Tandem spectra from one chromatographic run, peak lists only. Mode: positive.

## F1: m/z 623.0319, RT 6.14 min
540.0043 [100%]
623.0313 [91%]
477.9854 [39%]
558.0155 [32%]
475.9900 [24%]
393.9647 [23%]
455.9830 [19%]
413.9699 [15%]
331.9439 [13%]
415.9666 [12%]
541.0070 [11%]
351.9511 [9%]
457.9799 [8%]
289.9323 [5%]

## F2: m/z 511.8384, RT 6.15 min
227.1611 [100%]
86.0693 [89%]
201.1074 [78%]
199.1645 [75%]
328.1769 [58%]
338.2243 [58%]
209.1738 [58%]
441.2665 [57%]
229.1041 [47%]
342.1928 [41%]
356.2346 [39%]
102.0306 [31%]
310.2276 [26%]
130.0284 [23%]

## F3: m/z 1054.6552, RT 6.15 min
703.4064 [100%]
1054.6575 [76%]
459.2224 [38%]
704.4109 [38%]
352.2414 [37%]
328.1772 [24%]
245.1179 [23%]
441.2663 [23%]
713.4532 [22%]
370.2493 [21%]
483.3419 [18%]
596.3724 [16%]
501.2944 [15%]
360.1520 [14%]

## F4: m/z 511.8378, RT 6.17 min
86.0694 [100%]
199.1642 [96%]
227.1606 [79%]
338.2234 [63%]
328.1777 [61%]
209.1751 [52%]
441.2675 [51%]
229.1029 [49%]
201.1061 [41%]
356.2348 [37%]
342.1915 [29%]
84.0184 [28%]
102.0296 [27%]
130.0284 [26%]

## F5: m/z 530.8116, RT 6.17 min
530.8125 [100%]
474.2657 [76%]
474.7693 [35%]
408.7203 [34%]
372.7280 [31%]
362.1964 [23%]
86.0694 [19%]
373.2264 [15%]
417.7308 [14%]
475.2718 [13%]
362.6944 [11%]
409.2148 [11%]
512.3135 [6%]
359.7191 [5%]

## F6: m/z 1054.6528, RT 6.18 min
703.4075 [100%]
1054.6532 [68%]
704.4153 [43%]
459.2211 [33%]
352.2419 [30%]
245.1173 [25%]
370.2530 [24%]
328.1779 [22%]
501.2930 [20%]
1044.6587 [18%]
1052.6316 [18%]
360.2033 [15%]
705.4108 [15%]
614.3805 [13%]

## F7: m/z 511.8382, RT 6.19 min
227.1608 [100%]
199.1641 [81%]
86.0696 [79%]
201.1069 [72%]
209.1746 [62%]
338.2224 [58%]
441.2660 [58%]
256.2511 [42%]
356.2360 [39%]
328.1792 [39%]
342.1940 [28%]
102.0304 [27%]
283.2533 [27%]
215.0896 [26%]

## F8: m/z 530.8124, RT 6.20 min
530.8112 [100%]
474.2686 [50%]
474.7681 [35%]
408.7191 [25%]
372.7285 [19%]
409.2195 [16%]
417.7287 [14%]
362.6960 [11%]
373.2286 [11%]
86.0680 [11%]
475.2639 [9%]
362.1981 [8%]
510.2592 [7%]
410.2180 [6%]

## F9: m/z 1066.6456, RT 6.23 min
1062.6915 [100%]
1066.6432 [36%]
1063.6943 [33%]
1058.6841 [30%]
1059.6838 [16%]
1061.6802 [9%]
1064.6968 [8%]
1036.6871 [7%]
1060.6799 [6%]
1045.6515 [6%]
685.4487 [6%]
703.4101 [5%]
1037.7102 [5%]
227.1628 [5%]

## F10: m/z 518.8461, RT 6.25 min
227.1610 [100%]
199.1641 [81%]
86.0692 [69%]
201.1072 [60%]
352.2426 [49%]
328.1758 [48%]
229.1035 [34%]
342.1937 [33%]
102.0298 [32%]
130.0272 [32%]
370.2503 [30%]
245.1722 [29%]
441.2615 [29%]
324.2432 [23%]

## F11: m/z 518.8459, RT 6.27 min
227.1606 [100%]
86.0700 [94%]
199.1639 [81%]
201.1070 [67%]
352.2405 [54%]
328.1772 [49%]
370.2519 [43%]
342.1922 [40%]
441.2654 [36%]
229.1030 [35%]
102.0295 [34%]
84.0172 [31%]
130.0285 [25%]
205.1794 [23%]

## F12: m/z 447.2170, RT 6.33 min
242.1802 [100%]
184.1891 [53%]
299.2052 [30%]
196.1893 [26%]
345.2086 [20%]
177.0141 [17%]
243.1836 [16%]
241.0160 [16%]
344.2033 [15%]
395.7132 [15%]
327.1994 [14%]
343.1976 [12%]
298.0423 [12%]
225.1530 [11%]

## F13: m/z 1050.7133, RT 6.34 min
1046.6691 [100%]
699.4674 [48%]
1047.6729 [47%]
1050.7124 [42%]
455.2815 [26%]
700.4688 [18%]
342.1936 [17%]
483.3398 [15%]
596.4248 [15%]
227.1607 [13%]
1044.6594 [13%]
352.2398 [12%]
1048.6759 [10%]
937.6274 [10%]

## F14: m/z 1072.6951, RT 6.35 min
1072.6943 [100%]
1058.6793 [2%]
1068.6573 [1%]
1069.6604 [1%]
721.4555 [1%]
1059.6818 [1%]
703.4137 [1%]
1060.6927 [1%]

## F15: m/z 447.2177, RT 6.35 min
242.1812 [100%]
184.1886 [52%]
299.2038 [25%]
196.1895 [23%]
395.7113 [20%]
241.0172 [13%]
225.1535 [13%]
298.0403 [12%]
243.1816 [11%]
345.2175 [11%]
177.0146 [11%]
116.0297 [10%]
327.2001 [10%]
396.2113 [9%]

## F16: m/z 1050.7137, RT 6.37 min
699.4667 [100%]
1050.7140 [84%]
455.2825 [59%]
1046.6678 [42%]
342.1931 [42%]
700.4703 [40%]
483.3390 [34%]
596.4263 [32%]
227.1608 [32%]
352.2402 [28%]
465.3289 [24%]
937.6270 [21%]
568.3687 [20%]
370.2513 [20%]

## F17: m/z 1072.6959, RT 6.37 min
1072.6960 [100%]
1058.6790 [1%]
1059.6833 [1%]
1068.6570 [1%]
1044.6661 [1%]

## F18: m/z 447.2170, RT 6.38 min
242.1809 [100%]
184.1875 [37%]
299.2024 [35%]
196.1898 [21%]
395.7123 [18%]
298.0408 [16%]
345.2124 [15%]
447.2166 [13%]
241.0186 [13%]
177.0139 [12%]
297.1863 [12%]
344.2024 [11%]
179.0297 [10%]
343.1969 [10%]

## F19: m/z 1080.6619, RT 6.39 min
1080.6620 [100%]
1076.7035 [8%]
1062.6521 [7%]
1058.6826 [7%]
1072.6968 [7%]
1063.6395 [4%]
1059.6829 [3%]
1077.7004 [3%]
738.4766 [3%]
1073.6897 [3%]
1078.6570 [3%]
703.4127 [2%]
1074.6935 [2%]
729.4119 [2%]

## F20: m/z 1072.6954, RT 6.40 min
1072.6946 [100%]
1058.6765 [3%]
1059.6805 [2%]
828.5104 [1%]
1068.6532 [1%]
1069.6660 [1%]

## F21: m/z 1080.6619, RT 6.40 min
1080.6606 [100%]
1062.6520 [6%]
1076.7057 [5%]
1058.6761 [5%]
1059.6958 [3%]
1072.6901 [3%]
1036.7035 [3%]
1064.6484 [2%]
1076.6368 [2%]
1063.6577 [2%]
1073.7042 [2%]
1077.6919 [2%]
703.4094 [2%]
738.4742 [2%]

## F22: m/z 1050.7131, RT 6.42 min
685.4509 [100%]
1050.7120 [92%]
441.2663 [45%]
686.4534 [37%]
227.1615 [30%]
610.4412 [28%]
497.3563 [26%]
366.2577 [25%]
479.3451 [22%]
328.1782 [21%]
384.2682 [18%]
342.1929 [16%]
937.6259 [16%]
554.3541 [16%]

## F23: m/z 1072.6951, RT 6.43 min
1072.6948 [100%]
1058.6754 [1%]
1059.6847 [1%]

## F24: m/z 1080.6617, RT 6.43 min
1080.6613 [100%]
1076.7052 [13%]
1062.6470 [6%]
1072.7104 [4%]
1063.6471 [4%]
1058.6885 [3%]
1059.6769 [3%]
1077.7065 [3%]
1073.7090 [2%]
1074.7020 [2%]
1077.6555 [2%]
730.4202 [2%]
685.4514 [1%]
1064.6775 [1%]

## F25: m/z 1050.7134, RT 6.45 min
685.4517 [100%]
1050.7128 [87%]
441.2664 [46%]
686.4539 [40%]
610.4438 [30%]
497.3555 [29%]
227.1611 [28%]
366.2566 [26%]
328.1784 [23%]
479.3446 [22%]
384.2684 [18%]
342.1936 [17%]
554.3538 [16%]
937.6279 [15%]

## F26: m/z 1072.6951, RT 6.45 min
1072.6959 [100%]
1058.6718 [1%]

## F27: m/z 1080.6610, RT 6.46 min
1080.6620 [100%]
1076.7108 [13%]
1062.6526 [10%]
1058.6761 [8%]
1072.6982 [7%]
1059.6803 [5%]
1073.6970 [5%]
1077.6996 [4%]
1063.6508 [3%]
1074.7000 [3%]
685.4449 [2%]
1064.6635 [2%]
738.4740 [2%]
1077.6362 [2%]

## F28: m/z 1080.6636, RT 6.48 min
1080.6641 [100%]
1076.7032 [16%]
1072.6923 [13%]
1073.6952 [10%]
1062.6479 [9%]
1059.6821 [6%]
1058.6846 [6%]
1077.7061 [5%]
1063.6506 [4%]
1074.7040 [3%]
738.4826 [2%]
1077.6472 [2%]
729.4213 [2%]
1060.6930 [2%]

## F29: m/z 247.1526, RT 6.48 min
124.0641 [100%]
148.0653 [14%]
120.0572 [12%]
154.0540 [8%]
107.0350 [6%]
83.0328 [5%]
189.0966 [4%]

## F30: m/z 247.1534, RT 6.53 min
124.0640 [100%]
148.0657 [24%]
120.0570 [14%]
165.0935 [11%]
107.0353 [8%]
125.0659 [5%]
189.0956 [4%]

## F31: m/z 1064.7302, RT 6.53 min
1060.6847 [100%]
1061.6855 [43%]
1064.7286 [26%]
685.4527 [22%]
699.4703 [14%]
1062.6953 [12%]
342.1941 [10%]
686.4538 [9%]
441.2676 [9%]
455.2798 [8%]
1059.6779 [8%]
1058.6781 [7%]
227.1590 [7%]
610.4425 [6%]

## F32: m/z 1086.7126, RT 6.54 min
1086.7104 [100%]
1082.6713 [5%]
1083.6586 [2%]
1080.6556 [1%]
1058.6870 [1%]
1084.6715 [1%]
1073.7217 [1%]
1072.7045 [1%]

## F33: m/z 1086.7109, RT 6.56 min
1086.7104 [100%]
1082.6670 [1%]
1083.6729 [1%]
707.4308 [1%]
842.5344 [1%]

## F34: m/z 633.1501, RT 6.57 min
633.1495 [100%]
357.0598 [7%]
355.0581 [5%]
299.0487 [4%]
225.0408 [4%]
286.9955 [4%]
361.0161 [4%]
224.0491 [4%]
301.0488 [3%]
358.0566 [3%]
631.4109 [3%]
631.4726 [3%]
223.0500 [3%]
284.9958 [2%]

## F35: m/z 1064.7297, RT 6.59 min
685.4514 [100%]
1064.7284 [79%]
686.4541 [41%]
441.2663 [41%]
227.1606 [29%]
624.4581 [29%]
511.3715 [28%]
380.2728 [25%]
493.3606 [20%]
328.1777 [19%]
398.2844 [19%]
554.3526 [17%]
342.1942 [16%]
245.1736 [14%]

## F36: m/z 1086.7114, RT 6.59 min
1086.7119 [100%]
707.4335 [1%]

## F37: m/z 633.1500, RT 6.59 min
633.1492 [100%]
301.0539 [7%]
223.0479 [6%]
357.0551 [6%]
355.0633 [5%]
356.0630 [5%]
361.0230 [4%]
631.5247 [4%]
631.4398 [4%]
225.0279 [4%]
224.0481 [4%]
285.9975 [3%]
281.0367 [3%]
631.3922 [3%]

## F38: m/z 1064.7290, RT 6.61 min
685.4510 [100%]
1064.7286 [79%]
441.2660 [46%]
686.4538 [39%]
227.1608 [28%]
380.2739 [27%]
328.1782 [26%]
511.3719 [25%]
624.4583 [24%]
398.2845 [23%]
493.3598 [19%]
554.3545 [18%]
1060.6836 [17%]
245.1727 [14%]

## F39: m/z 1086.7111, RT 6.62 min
1086.7107 [100%]
707.4269 [1%]
842.5294 [1%]
1082.6727 [1%]
708.4363 [1%]
1073.6964 [1%]

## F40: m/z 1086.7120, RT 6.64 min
1086.7147 [100%]
1082.6804 [2%]
1072.6960 [2%]
1073.6826 [1%]
1083.6742 [1%]
842.5333 [1%]
194.9864 [1%]
1058.6805 [1%]

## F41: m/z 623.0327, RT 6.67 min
540.0041 [100%]
623.0316 [80%]
477.9853 [36%]
558.0157 [32%]
393.9647 [24%]
475.9908 [23%]
455.9839 [22%]
413.9709 [15%]
331.9442 [14%]
415.9664 [14%]
541.0064 [10%]
351.9516 [9%]
289.9323 [9%]
353.9474 [6%]

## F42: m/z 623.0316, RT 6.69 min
540.0037 [100%]
623.0318 [83%]
477.9856 [41%]
558.0153 [33%]
393.9639 [27%]
455.9829 [23%]
475.9902 [22%]
413.9719 [15%]
331.9449 [14%]
415.9667 [12%]
541.0065 [10%]
351.9516 [9%]
289.9320 [9%]
457.9785 [7%]

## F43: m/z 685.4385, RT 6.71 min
685.4359 [100%]
200.9329 [3%]

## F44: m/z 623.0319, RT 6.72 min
540.0043 [100%]
623.0312 [82%]
477.9864 [37%]
558.0159 [34%]
475.9904 [26%]
393.9636 [25%]
455.9836 [23%]
413.9709 [17%]
331.9454 [14%]
415.9669 [14%]
351.9526 [10%]
541.0075 [8%]
289.9315 [7%]
457.9778 [7%]

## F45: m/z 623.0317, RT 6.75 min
540.0039 [100%]
623.0316 [78%]
477.9860 [37%]
558.0150 [33%]
393.9637 [25%]
475.9898 [25%]
455.9818 [21%]
413.9710 [16%]
415.9669 [16%]
331.9447 [15%]
541.0074 [9%]
351.9519 [9%]
289.9327 [8%]
457.9782 [6%]

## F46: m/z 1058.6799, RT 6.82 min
1058.6809 [100%]
1055.6124 [2%]

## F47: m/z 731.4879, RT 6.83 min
194.9857 [100%]
537.4839 [14%]
731.4811 [12%]
538.4882 [6%]
687.4445 [5%]
299.2038 [4%]

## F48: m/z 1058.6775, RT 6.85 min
1058.6825 [100%]
226.9348 [2%]

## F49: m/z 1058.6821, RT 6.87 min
1058.6810 [100%]

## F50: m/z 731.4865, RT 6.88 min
194.9854 [100%]
537.4840 [17%]
731.4807 [12%]
538.4847 [8%]
687.4352 [5%]
389.2034 [4%]

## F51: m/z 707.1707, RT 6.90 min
707.1708 [100%]
537.4865 [17%]
357.0597 [5%]
299.0504 [4%]
607.3909 [4%]
495.2614 [4%]
551.3283 [3%]
705.3838 [3%]
356.0675 [3%]
538.4940 [3%]
358.0612 [3%]
705.4935 [2%]
301.0535 [2%]
184.8737 [2%]

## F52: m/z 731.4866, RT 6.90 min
194.9855 [100%]
537.4888 [21%]
731.4854 [14%]
538.4879 [8%]
389.2044 [7%]
559.4628 [6%]
687.4451 [5%]

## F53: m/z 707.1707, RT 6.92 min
707.1693 [100%]
537.4876 [10%]
538.4882 [4%]
357.0593 [4%]
705.3826 [3%]
299.0573 [3%]
355.0636 [3%]
551.3333 [2%]
360.0204 [2%]
565.5140 [2%]
225.0491 [2%]
194.9876 [2%]
608.3911 [2%]
496.2668 [2%]

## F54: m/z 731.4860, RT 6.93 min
194.9866 [100%]
537.4865 [22%]
731.4890 [16%]
687.4404 [9%]
538.4885 [8%]
195.9901 [6%]
688.4521 [5%]
559.4664 [4%]

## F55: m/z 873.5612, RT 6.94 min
873.5600 [100%]
631.3322 [5%]
299.2472 [4%]
573.2123 [4%]
645.3503 [3%]
632.3337 [2%]
274.9574 [2%]
646.3487 [2%]
226.9466 [1%]
85.0017 [1%]
240.9513 [1%]
300.2498 [1%]
739.4509 [1%]

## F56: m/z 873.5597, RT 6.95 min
873.5598 [100%]
645.3436 [9%]
631.3337 [6%]
299.2474 [3%]
573.2162 [2%]
632.3407 [2%]
274.9550 [2%]
646.3516 [2%]
300.2540 [2%]
365.0962 [1%]
285.2289 [1%]
574.2184 [1%]
871.4658 [1%]
226.9370 [1%]

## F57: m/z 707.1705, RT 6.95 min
707.1710 [100%]
537.4863 [21%]
538.4814 [6%]
663.4577 [6%]
705.5104 [5%]
551.3338 [5%]
607.3871 [4%]
705.3444 [4%]
284.9997 [4%]
705.3908 [4%]
226.9372 [4%]
194.9865 [3%]
495.2629 [3%]
301.0479 [3%]

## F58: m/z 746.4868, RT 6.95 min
194.9854 [100%]
299.2041 [34%]
486.2419 [31%]
446.2094 [27%]
242.1795 [27%]
551.5013 [23%]
327.2003 [20%]
504.2511 [19%]
345.2121 [18%]
458.2439 [17%]
265.2154 [16%]
177.0130 [15%]
343.1969 [14%]
293.2116 [12%]

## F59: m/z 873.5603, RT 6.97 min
873.5590 [100%]
631.3282 [7%]
645.3476 [7%]
573.2172 [3%]
299.2478 [2%]
632.3340 [2%]
646.3494 [2%]
274.9604 [1%]
184.8712 [1%]
300.2487 [1%]
647.3496 [1%]
871.4686 [1%]
617.3240 [1%]

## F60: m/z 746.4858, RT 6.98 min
194.9860 [100%]
299.2041 [40%]
242.1789 [35%]
446.2108 [33%]
504.2543 [32%]
486.2435 [31%]
177.0132 [23%]
327.2002 [22%]
345.2112 [21%]
265.2158 [18%]
551.5016 [17%]
293.2108 [16%]
746.4852 [16%]
184.1886 [13%]

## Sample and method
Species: Bacillus sp.
Instrument: impact HD
Preparation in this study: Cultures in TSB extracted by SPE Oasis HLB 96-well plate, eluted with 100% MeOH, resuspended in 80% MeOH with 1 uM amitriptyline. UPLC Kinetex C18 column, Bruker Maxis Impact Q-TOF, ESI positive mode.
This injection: extract: SPE HLB, 100% MeOH elution; medium: TSB; setting: human skin isolate; material: culture extract of skin isolate
Dataset: Human Skin Microbiome Isolates
Keywords: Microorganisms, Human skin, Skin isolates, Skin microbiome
